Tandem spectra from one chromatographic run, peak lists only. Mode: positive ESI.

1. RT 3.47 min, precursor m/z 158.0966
strong (>30%): 97.0081 125.0027
medium (5-30%): 55.9352 78.9977 106.9923 128.9509 146.9613 158.0965
weak (<5%): 153.9559

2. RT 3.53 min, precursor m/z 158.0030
strong (>30%): 97.0081 125.0027
medium (5-30%): 55.9352 78.9976 106.9923

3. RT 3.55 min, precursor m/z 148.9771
strong (>30%): 69.0926 73.0477 75.0271 91.0580 93.0375 121.0290 136.8684 143.9277 148.9774

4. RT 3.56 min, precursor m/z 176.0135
strong (>30%): 97.0080 125.0027
medium (5-30%): 55.9352 78.9977 106.9923 128.9508 146.9613 158.0028 176.0133
weak (<5%): 153.9556

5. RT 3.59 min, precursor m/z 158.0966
strong (>30%): 97.0081 125.0027
medium (5-30%): 55.9352 78.9976 106.9923 128.9508 146.9613 153.9560 158.0964

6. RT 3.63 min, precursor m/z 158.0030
strong (>30%): 97.0080 125.0026
medium (5-30%): 55.9352 78.9976 106.9923
weak (<5%): 146.9613

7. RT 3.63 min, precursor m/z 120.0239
strong (>30%): 97.0080 120.0237
medium (5-30%): 60.9872 78.9976 92.0499
weak (<5%): 69.0438 102.0129

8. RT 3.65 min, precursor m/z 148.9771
strong (>30%): 73.0477 80.9756 91.0582 93.0372 107.9068 111.8793 121.0288 121.0649 125.9611 148.9768

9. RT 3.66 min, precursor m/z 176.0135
strong (>30%): 97.0080 125.0026
medium (5-30%): 55.9352 78.9976 106.9923 128.9507 146.9613 153.9557 158.0027 176.0133

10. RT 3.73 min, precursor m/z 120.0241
strong (>30%): 97.0082 120.0239
medium (5-30%): 60.9874 78.9977
weak (<5%): 92.0499 102.0133

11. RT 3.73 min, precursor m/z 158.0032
strong (>30%): 97.0082 125.0028
medium (5-30%): 55.9353 78.9977 106.9924
weak (<5%): 146.9614

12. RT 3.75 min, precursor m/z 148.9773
strong (>30%): 67.0162 73.0475 91.0579 93.0376 100.0016 120.1066 121.0648 121.9674 148.9770

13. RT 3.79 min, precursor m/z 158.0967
strong (>30%): 97.0082 125.0028
medium (5-30%): 55.9353 78.9977 106.9924 128.9510 146.9615 153.9561 158.0966

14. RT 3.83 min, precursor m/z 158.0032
strong (>30%): 97.0082 125.0028
medium (5-30%): 55.9353 78.9977 106.9924
weak (<5%): 146.9615

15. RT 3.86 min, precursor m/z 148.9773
strong (>30%): 61.0251 69.0622 84.9119 89.0252 89.0540 91.0579 93.0704 107.9065 121.0293 131.0495 148.9782

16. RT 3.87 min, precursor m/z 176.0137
strong (>30%): 125.0027
medium (5-30%): 55.9352 78.9976 97.0081 106.9923 128.9508 146.9614 153.9560 158.0027 176.0134

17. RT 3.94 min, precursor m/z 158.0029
strong (>30%): 97.0081 125.0027
medium (5-30%): 55.9352 78.9977 106.9923
weak (<5%): 146.9612

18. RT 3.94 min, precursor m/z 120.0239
strong (>30%): 97.0081 120.0238
medium (5-30%): 60.9872 78.9976
weak (<5%): 92.0496

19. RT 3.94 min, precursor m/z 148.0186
strong (>30%): 97.0080 130.0282 148.0189

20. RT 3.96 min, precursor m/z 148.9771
strong (>30%): 91.0584 93.0373 93.0704 107.9068 121.0291 125.9607 130.9200 148.9768

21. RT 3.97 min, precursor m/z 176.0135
strong (>30%): 97.0080 125.0026
medium (5-30%): 55.9352 78.9976 106.9923 128.9509 146.9612 153.9556 158.0027 176.0132

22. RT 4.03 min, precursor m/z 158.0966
strong (>30%): 97.0081 125.0027
medium (5-30%): 55.9352 78.9977 106.9923 128.9509 146.9612 153.9558 158.0964

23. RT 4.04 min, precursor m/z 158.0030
strong (>30%): 97.0081 125.0027
medium (5-30%): 55.9352 78.9976 106.9923 146.9612

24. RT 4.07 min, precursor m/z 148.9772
strong (>30%): 73.0478 75.8964 91.0582 93.0376 121.0287 121.0647

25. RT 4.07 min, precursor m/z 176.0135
strong (>30%): 125.0027
medium (5-30%): 55.9352 78.9977 97.0081 106.9923 128.9509 146.9612 153.9558 158.0029 176.0134

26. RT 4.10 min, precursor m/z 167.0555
strong (>30%): 84.9603 167.0555
medium (5-30%): 102.9706 120.9810 143.9966 149.0448
weak (<5%): 107.0857

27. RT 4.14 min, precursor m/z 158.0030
strong (>30%): 97.0081 125.0027
medium (5-30%): 78.9976 106.9923
weak (<5%): 55.9352

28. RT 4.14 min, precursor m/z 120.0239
strong (>30%): 97.0080 120.0237
medium (5-30%): 60.9873 78.9977
weak (<5%): 65.9097 66.0440 75.0619 78.0691 103.0544

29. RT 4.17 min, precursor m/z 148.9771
strong (>30%): 68.8998 73.0475 91.0580 121.0284

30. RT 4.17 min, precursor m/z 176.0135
strong (>30%): 97.0081 125.0027
medium (5-30%): 78.9977 106.9923 128.9507 146.9612 158.0027 176.0133
weak (<5%): 55.9352

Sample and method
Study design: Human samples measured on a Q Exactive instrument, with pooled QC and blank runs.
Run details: run type: blank; method: Q Exactive
Project: data grenoble-08-06-2020-blabla
Tags: chu
